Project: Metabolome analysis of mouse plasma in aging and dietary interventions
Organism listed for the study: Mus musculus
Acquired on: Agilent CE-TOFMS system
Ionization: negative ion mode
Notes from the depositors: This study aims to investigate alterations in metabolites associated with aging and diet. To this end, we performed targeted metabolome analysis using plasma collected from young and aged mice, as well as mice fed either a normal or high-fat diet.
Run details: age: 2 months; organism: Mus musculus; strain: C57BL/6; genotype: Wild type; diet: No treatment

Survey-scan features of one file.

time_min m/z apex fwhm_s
24.40 118.730 1.9e3 4
24.41 122.043 2.7e3 7
24.44 120.984 2.7e3 10
24.44 61.272 2.3e3 7
24.46 118.933 1.9e3 9
24.46 118.832 1.6e3 4
24.47 60.741 3.2e3 5
24.47 120.933 2.7e3 8
24.47 61.600 1.8e3 6
24.48 59.738 1.2e4 6
24.48 62.028 2.6e3 6
24.49 61.163 2.8e3 9
24.50 60.279 5.8e3 5
24.50 118.755 1.7e3 6
24.50 61.847 1.5e3 12
24.53 682.021 2.2e3 45
24.56 96.969 1.4e3 14
24.57 118.641 2.0e3 5
24.58 92.504 1.5e3 7
24.59 118.971 1.9e3 13
24.60 59.824 9.8e3 7
24.60 120.275 5.9e3 5
24.61 61.090 3.3e3 11
24.61 121.176 2.8e3 4
24.61 118.857 1.8e3 7
24.61 121.843 1.4e3 6
24.62 61.209 2.5e3 5
24.63 118.654 2.0e3 4
24.64 92.515 1.6e3 8
24.66 61.108 3.1e3 7
24.66 121.599 1.8e3 6
24.67 60.510 4.1e3 6
24.67 120.997 2.7e3 5
24.68 59.833 9.6e3 3
24.68 121.291 2.5e3 5
24.68 118.464 2.1e3 7
24.68 696.027 1.5e3 19
24.69 60.121 9.3e3 11
24.69 120.243 6.4e3 7
24.69 60.618 3.7e3 5
24.69 134.044 2.5e3 48
24.70 60.166 7.4e3 11
24.70 60.709 3.4e3 7
24.71 61.263 2.4e3 5
24.71 61.295 2.2e3 5
24.71 118.173 2.1e3 3
24.72 59.983 1.4e4 52
24.73 61.838 1.6e3 5
24.73 61.802 1.5e3 6
24.75 92.162 4.3e3 5
24.75 144.991 1.6e3 116
24.76 118.578 1.9e3 5
24.77 118.021 2.0e3 6
24.78 60.184 7.3e3 32
24.78 61.090 3.4e3 11
24.78 134.047 2.0e3 3
24.79 120.754 3.2e3 6
24.79 118.959 1.8e3 3
24.80 60.093 1.1e4 44
24.80 59.896 8.8e3 6
24.80 123.990 2.0e3 3
24.81 120.939 2.8e3 5
24.82 58.785 4.5e3 13
24.82 94.018 3.1e3 5
24.82 92.402 2.2e3 5
24.82 61.391 2.0e3 5
24.85 118.186 2.1e3 5
24.86 60.113 9.5e3 5
24.86 682.022 2.0e3 41
24.87 60.184 7.2e3 5
24.87 120.837 3.1e3 5
24.87 134.044 2.2e3 8
24.87 118.400 2.1e3 8
24.88 75.980 2.0e3 124
24.88 77.024 1.9e3 8
24.88 92.520 1.6e3 11
24.89 121.663 1.7e3 6
24.90 92.269 2.8e3 11
24.90 118.933 2.0e3 3
24.91 121.137 3.1e3 5
24.91 121.926 1.5e3 5
24.92 121.510 1.9e3 5
24.93 61.728 1.6e3 5
24.93 137.048 1.5e3 23
24.95 60.347 5.1e3 5
24.95 696.035 1.5e3 14
24.96 92.163 4.2e3 6
24.96 120.869 3.0e3 9
24.96 61.523 1.9e3 7
24.97 92.369 2.1e3 5
24.97 121.894 1.7e3 6
24.98 58.812 4.4e3 10
24.98 118.965 2.0e3 9
24.99 59.684 1.4e4 7
25.00 59.979 1.4e4 6
25.00 92.191 3.6e3 5
25.00 61.491 1.9e3 7
25.01 60.184 7.2e3 8
25.02 60.093 1.1e4 7
25.02 118.933 1.8e3 5
25.02 106.021 1.8e3 30
25.03 121.843 1.5e3 4
25.05 119.988 7.1e3 6
25.05 58.838 4.4e3 5
25.05 121.394 2.2e3 8
25.05 121.631 1.8e3 5
25.06 60.899 2.8e3 8
25.07 123.990 1.8e3 5
25.08 92.471 1.6e3 5
25.10 60.265 6.1e3 6
25.10 118.388 2.0e3 4
25.11 58.723 4.3e3 4
25.13 60.918 2.9e3 5
25.13 121.279 2.4e3 5
25.13 194.989 1.5e3 14
25.15 120.173 8.8e3 21
25.15 59.918 8.2e3 6
25.15 91.037 2.3e3 7
25.17 60.555 3.9e3 5
25.17 61.546 1.8e3 4
25.17 121.612 1.8e3 6
25.17 61.747 1.6e3 7
25.18 120.492 4.6e3 5
25.18 122.042 3.2e3 4
25.18 122.100 1.5e3 9
25.19 60.184 7.0e3 24
25.19 61.090 3.3e3 17
25.20 361.074 2.0e3 27
25.20 61.948 1.4e3 5
25.21 121.162 2.9e3 6
25.21 180.081 2.3e3 43
25.21 118.280 2.1e3 5
25.21 61.573 1.9e3 11
25.21 62.085 1.5e3 4
25.22 118.318 2.3e3 5
25.23 180.029 1.3e4 33
25.23 60.130 8.7e3 4
25.23 118.097 2.0e3 6
25.25 119.899 8.1e3 7
25.25 60.261 6.2e3 8
25.25 60.320 5.5e3 5
25.26 134.047 2.1e3 5
25.27 61.222 2.4e3 4
25.27 118.242 2.2e3 6
25.28 60.437 4.7e3 7
25.28 58.740 4.6e3 5
25.28 120.715 3.4e3 9
25.28 121.368 2.2e3 9
25.28 121.881 1.6e3 8
25.29 59.979 1.3e4 8
25.29 58.780 4.4e3 5
25.29 92.191 3.6e3 8
25.29 121.560 1.7e3 4
25.31 120.454 4.7e3 5
25.31 60.582 4.0e3 3
25.32 121.317 2.2e3 7
25.32 118.666 1.9e3 5
25.32 61.674 1.6e3 5
25.34 60.782 3.2e3 10
25.35 58.972 4.6e3 9
25.35 58.643 4.4e3 5
25.35 62.032 2.6e3 9
25.36 121.638 1.6e3 8
25.37 118.806 2.0e3 7
25.38 121.535 1.9e3 5
25.38 106.025 1.6e3 11
25.39 106.022 1.7e3 31
25.40 60.166 7.5e3 28
25.40 61.527 1.9e3 11
25.41 120.748 3.3e3 5
25.44 121.176 2.6e3 6
25.44 121.714 1.7e3 9
25.45 118.123 2.1e3 5
25.45 61.856 1.5e3 9
25.45 194.989 1.5e3 10
25.47 60.723 3.3e3 10
25.47 92.342 2.5e3 5
25.47 118.495 2.1e3 6
25.48 60.754 3.2e3 8
25.49 92.133 7.4e3 6
25.49 61.090 3.2e3 7
25.49 194.984 1.6e3 24
25.50 58.946 4.8e3 6
25.50 123.990 2.2e3 31
25.50 118.686 2.0e3 5
25.54 118.186 2.3e3 6
25.54 121.689 1.7e3 6
25.56 60.148 7.9e3 10
25.56 60.800 3.0e3 11
25.57 59.959 7.6e3 5
25.57 60.655 3.4e3 8
25.57 134.047 2.0e3 6
25.58 60.284 5.9e3 5
25.58 61.300 2.1e3 5
25.58 118.578 2.0e3 8
25.58 61.537 1.8e3 3
25.59 118.060 1.9e3 8
25.60 121.734 1.6e3 5
25.61 58.937 4.9e3 6
25.62 75.983 1.7e3 6
25.64 120.204 7.8e3 5
25.64 58.785 4.4e3 5
25.64 120.549 4.1e3 8
25.64 96.970 1.4e3 11
25.64 61.875 1.4e3 5
25.65 60.356 5.2e3 6
25.65 121.169 2.6e3 6
25.65 61.409 2.1e3 7
25.66 120.959 2.6e3 4
25.66 61.482 1.8e3 4
25.67 61.824 1.5e3 7
25.68 120.652 3.7e3 5
25.68 120.715 3.3e3 5
25.68 92.482 1.6e3 7
25.69 118.553 2.0e3 5
25.69 194.989 1.4e3 15
25.70 120.351 5.1e3 6
25.71 60.166 7.4e3 5
25.71 60.247 6.3e3 8
25.71 60.759 3.1e3 6
25.71 62.090 1.4e3 5
25.72 58.754 4.5e3 5
25.72 58.776 4.3e3 5
25.72 61.564 1.8e3 3
25.72 91.034 1.5e3 8
25.72 61.847 1.5e3 8
25.74 92.263 2.9e3 7
25.74 121.753 1.5e3 4
25.75 120.415 5.0e3 4
25.77 60.093 1.1e4 32
25.78 92.191 3.6e3 21
25.79 61.391 2.1e3 4
25.80 118.825 1.8e3 4
25.80 92.470 1.6e3 6
25.81 61.327 2.2e3 9
25.83 120.728 3.5e3 5
25.83 120.837 2.9e3 7
25.83 61.582 1.8e3 8
25.84 118.730 1.7e3 7
25.85 120.543 4.1e3 5
25.86 60.202 6.8e3 8
25.86 60.564 3.7e3 5
25.86 60.709 3.4e3 3
25.86 123.999 2.0e3 5
25.88 117.984 1.8e3 7
25.89 682.022 2.1e3 65
25.89 61.866 1.4e3 5
25.90 696.025 1.5e3 47
25.91 119.982 6.9e3 4
25.91 121.778 1.6e3 5
25.93 61.455 1.9e3 9
25.93 61.769 1.6e3 4
25.94 60.627 3.6e3 7
25.94 92.358 2.3e3 5
25.94 121.926 1.4e3 4
25.95 118.388 2.2e3 4
25.95 118.098 2.0e3 5
25.95 92.482 1.9e3 7
25.96 60.469 4.6e3 6
25.97 121.496 1.8e3 6
25.98 94.018 2.9e3 6
25.98 61.318 2.1e3 5
25.99 60.329 5.4e3 10
25.99 58.616 3.8e3 5
25.99 121.804 1.7e3 7
25.99 121.868 1.5e3 8
25.99 62.071 1.4e3 6
26.01 60.927 2.6e3 5
26.01 61.911 1.6e3 5
26.01 121.894 1.5e3 7
26.03 61.381 2.0e3 7
26.04 118.857 1.7e3 7
26.05 120.651 3.5e3 9
26.05 123.989 1.9e3 5
26.06 60.718 3.5e3 7
26.06 60.954 2.6e3 5
26.06 118.085 2.1e3 8
26.06 117.996 2.0e3 5
26.07 92.132 7.6e3 8
26.08 59.743 1.2e4 9
26.08 120.409 5.0e3 8
26.08 118.267 2.2e3 8
26.08 92.397 2.0e3 7
26.08 137.048 1.6e3 16
26.09 120.173 8.3e3 11
26.09 58.865 4.2e3 4
26.10 60.184 7.1e3 35
26.10 120.830 3.1e3 5
26.11 59.979 1.3e4 13
26.11 60.800 2.9e3 7
26.13 61.218 2.5e3 6
26.13 61.363 2.1e3 6
26.14 61.916 1.5e3 3
26.15 60.781 3.1e3 11
26.15 121.239 2.5e3 6
26.15 61.254 2.1e3 5
26.16 60.166 7.1e3 4
26.17 59.806 1.0e4 5
26.17 61.546 1.9e3 5
26.17 61.802 1.6e3 4
26.18 120.275 5.8e3 6
26.18 61.719 1.6e3 5
26.19 59.761 1.1e4 7
26.20 61.090 3.4e3 15
26.20 123.994 2.2e3 27
26.21 121.791 1.5e3 5
26.23 119.835 9.2e3 3
26.23 120.645 3.7e3 4
26.23 61.263 2.3e3 5
26.23 118.527 1.9e3 5
26.23 118.958 1.7e3 8
26.24 92.509 1.5e3 9
26.24 89.024 1.4e3 30
26.25 60.519 4.1e3 8
26.25 61.350 2.4e3 6
26.25 61.482 1.9e3 3
26.25 121.548 1.8e3 5
26.25 696.034 1.5e3 15
26.26 92.191 3.6e3 8
26.27 59.983 1.4e4 43
26.27 58.972 4.6e3 5
26.27 58.829 4.5e3 7
26.27 75.980 1.9e3 15
26.27 96.969 1.6e3 21
26.27 92.537 1.5e3 5
26.28 121.471 1.9e3 6
26.30 60.845 3.1e3 9
26.30 61.217 2.3e3 3
26.30 121.804 1.6e3 5
26.32 122.047 2.8e3 15
26.32 61.254 2.2e3 5
26.32 61.646 1.7e3 5
26.33 120.173 8.4e3 15
26.33 60.229 6.6e3 12
26.33 60.609 3.7e3 5
26.33 118.933 1.9e3 5
26.33 61.774 1.4e3 5
26.34 118.691 1.8e3 7
26.35 58.942 4.8e3 10
26.35 62.026 2.4e3 11
26.35 61.418 2.0e3 8
26.35 118.629 1.9e3 5
26.36 60.636 3.7e3 5
26.36 61.454 2.0e3 7
26.37 59.959 8.0e3 5
26.37 120.473 4.3e3 7
26.39 59.900 8.9e3 4
26.39 61.336 2.2e3 7
26.42 60.093 1.1e4 22
26.42 121.176 2.8e3 5
26.42 106.021 1.4e3 5
26.43 119.714 1.3e4 4
26.44 121.240 2.3e3 4
26.44 682.029 2.0e3 5
26.44 121.688 1.7e3 4
26.44 77.023 1.6e3 5
26.45 60.184 7.2e3 27
26.45 60.207 6.8e3 6
26.45 120.984 2.5e3 5
26.45 121.535 1.9e3 7
26.45 194.988 1.5e3 10
26.47 106.025 1.4e3 5
26.48 59.979 1.3e4 7
26.48 59.716 1.3e4 9
26.48 61.537 1.8e3 11
26.48 61.860 1.5e3 6
26.48 96.969 1.4e3 9
26.49 59.914 8.4e3 5
26.49 60.718 3.3e3 13
26.52 58.919 4.3e3 3
26.53 61.363 2.2e3 9
26.54 121.143 3.1e3 5
26.54 120.875 3.0e3 7
26.54 118.085 2.0e3 4
26.55 59.983 1.3e4 7
26.55 61.190 2.5e3 8
26.55 696.024 1.5e3 24
26.56 118.527 2.1e3 7
26.57 120.747 3.4e3 6
26.57 61.491 1.8e3 4
26.58 118.863 1.7e3 7
26.59 118.933 2.0e3 11
26.59 61.582 1.9e3 11
26.62 118.717 1.8e3 4
26.63 120.984 2.7e3 7
26.63 92.359 2.3e3 9
26.63 61.500 2.1e3 7
26.64 60.546 4.2e3 9
26.65 58.660 4.1e3 3
26.65 60.927 2.8e3 5
26.65 118.198 2.1e3 7
26.66 61.090 3.4e3 9
26.67 61.673 1.7e3 13
26.67 121.740 1.6e3 7
26.67 194.984 1.5e3 4
26.68 60.121 9.3e3 14
26.68 61.154 2.6e3 8
26.68 118.641 1.9e3 6
26.69 58.794 4.6e3 9
26.69 118.679 1.9e3 5
